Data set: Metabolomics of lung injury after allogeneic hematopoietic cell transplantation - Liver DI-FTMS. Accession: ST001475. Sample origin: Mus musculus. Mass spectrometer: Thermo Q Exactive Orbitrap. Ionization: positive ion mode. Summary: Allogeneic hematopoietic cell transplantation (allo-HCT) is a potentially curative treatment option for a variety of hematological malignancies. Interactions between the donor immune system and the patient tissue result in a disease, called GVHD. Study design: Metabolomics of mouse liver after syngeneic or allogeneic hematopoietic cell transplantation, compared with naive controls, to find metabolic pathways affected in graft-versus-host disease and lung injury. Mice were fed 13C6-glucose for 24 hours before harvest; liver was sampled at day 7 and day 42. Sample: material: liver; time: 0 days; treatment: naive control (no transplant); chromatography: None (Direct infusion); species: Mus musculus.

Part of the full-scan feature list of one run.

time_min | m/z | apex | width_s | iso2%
1.05 | 936.750 | 4.4e5 | 32 | -
1.22 | 898.874 | 1.1e6 | 32 | -
1.31 | 932.791 | 7.5e5 | 86 | -
1.40 | 880.738 | 6.4e5 | 237 | -
1.49 | 884.821 | 6.1e6 | 290 | -
1.49 | 898.874 | 1.2e6 | 48 | -
1.49 | 776.638 | 9.3e5 | 59 | -
1.49 | 906.775 | 7.5e5 | 54 | -
1.49 | 920.876 | 7.4e5 | 54 | -
1.49 | 905.763 | 6.5e5 | 81 | -
1.49 | 678.479 | 6.5e5 | 81 | -
1.58 | 947.789 | 9.9e5 | 75 | -
1.58 | 590.426 | 6.5e5 | 86 | -
1.58 | 732.554 | 5.9e5 | 151 | -
1.58 | 899.802 | 5.7e5 | 43 | -
1.58 | 854.568 | 5.5e5 | 65 | -
1.58 | 546.400 | 5.4e5 | 43 | -
1.58 | 912.796 | 5.1e5 | 75 | -
1.85 | 891.849 | 4.2e6 | 118 | -
1.85 | 916.862 | 1.2e6 | 22 | -
1.85 | 783.564 | 1.0e6 | 161 | -
1.85 | 736.576 | 6.5e5 | 86 | -
1.85 | 933.793 | 5.8e5 | 43 | -
1.85 | 742.536 | 4.8e5 | 48 | -
1.94 | 758.570 | 1.8e7 | 38 | -
1.94 | 832.585 | 4.8e6 | 102 | -
1.94 | 327.201 | 1.0e6 | 247 | -
1.94 | 770.560 | 9.7e5 | 48 | -
1.94 | 930.840 | 5.6e5 | 54 | -
2.03 | 239.149 | 7.7e5 | 280 | -
2.03 | 931.842 | 7.0e5 | 102 | -
2.12 | 906.830 | 3.3e6 | 140 | -
2.12 | 849.769 | 2.5e6 | 118 | -
2.12 | 776.639 | 1.1e6 | 134 | -
2.12 | 920.877 | 9.9e5 | 48 | -
2.12 | 792.553 | 9.8e5 | 113 | -
2.12 | 908.776 | 6.2e5 | 188 | -
2.12 | 834.572 | 5.8e5 | 75 | -
2.12 | 931.828 | 4.5e5 | 32 | -
2.21 | 673.651 | 5.6e5 | 43 | -
2.30 | 785.568 | 5.4e5 | 32 | -
2.30 | 932.821 | 5.1e5 | 70 | -
2.39 | 300.202 | 2.6e6 | 140 | -
2.39 | 921.773 | 1.9e6 | 81 | -
2.39 | 675.678 | 5.3e5 | 48 | -
2.39 | 619.222 | 5.2e5 | 32 | -
2.48 | 195.123 | 1.1e6 | 231 | -
2.48 | 799.644 | 9.7e5 | 43 | -
2.48 | 256.175 | 5.7e5 | 48 | -
2.48 | 845.638 | 5.3e5 | 48 | -
2.57 | 758.569 | 1.7e7 | 22 | -
2.66 | 884.827 | 6.3e6 | 38 | -
2.66 | 344.228 | 2.7e6 | 199 | -
2.66 | 388.254 | 2.3e6 | 269 | -
2.75 | 781.557 | 1.1e6 | 145 | -
2.75 | 879.741 | 8.2e5 | 59 | -
2.75 | 932.790 | 7.4e5 | 48 | -
2.93 | 906.775 | 1.0e6 | 183 | -
2.93 | 920.876 | 9.1e5 | 70 | -
2.93 | 911.792 | 5.7e5 | 48 | -
3.02 | 880.744 | 8.5e5 | 247 | -
3.11 | 809.569 | 6.3e5 | 323 | -
3.11 | 789.515 | 6.3e5 | 97 | -
3.20 | 817.624 | 2.6e6 | 75 | -
3.20 | 907.833 | 2.6e6 | 48 | -
3.20 | 794.627 | 1.8e6 | 32 | -
3.20 | 795.631 | 1.7e6 | 124 | -
3.20 | 798.641 | 1.1e6 | 161 | -
3.20 | 946.785 | 1.1e6 | 97 | -
3.20 | 908.781 | 6.3e5 | 48 | -
3.20 | 935.801 | 5.6e5 | 70 | -
3.29 | 884.827 | 6.2e6 | 38 | -
3.29 | 780.553 | 1.4e6 | 113 | -
3.29 | 782.559 | 7.7e5 | 129 | -
3.29 | 933.792 | 5.7e5 | 54 | -
3.29 | 641.606 | 4.9e5 | 102 | -
3.29 | 903.892 | 4.6e5 | 32 | -
3.38 | 203.086 | 5.6e5 | 65 | -
3.46 | 854.568 | 5.4e5 | 81 | -
3.73 | 844.634 | 5.6e5 | 124 | -
3.91 | 881.748 | 6.6e5 | 237 | -
4.00 | 884.827 | 6.1e6 | 27 | -
4.00 | 840.621 | 1.5e6 | 102 | -
4.00 | 916.863 | 1.3e6 | 91 | -
4.00 | 947.787 | 8.4e5 | 75 | -
4.00 | 905.763 | 7.0e5 | 102 | -
4.00 | 674.654 | 5.8e5 | 48 | -
4.00 | 931.841 | 5.7e5 | 43 | -
4.00 | 908.780 | 4.9e5 | 22 | -
4.00 | 619.222 | 4.9e5 | 70 | -
4.09 | 832.585 | 4.4e6 | 118 | -
4.09 | 933.792 | 6.6e5 | 54 | -
4.09 | 415.212 | 6.2e5 | 226 | -
4.09 | 772.567 | 5.8e5 | 27 | -
4.09 | 932.820 | 5.8e5 | 177 | -
4.09 | 525.375 | 5.8e5 | 48 | -
4.09 | 898.798 | 5.7e5 | 194 | -
4.09 | 736.576 | 5.4e5 | 118 | -
4.18 | 817.624 | 2.6e6 | 70 | -
4.18 | 794.628 | 2.1e6 | 65 | -
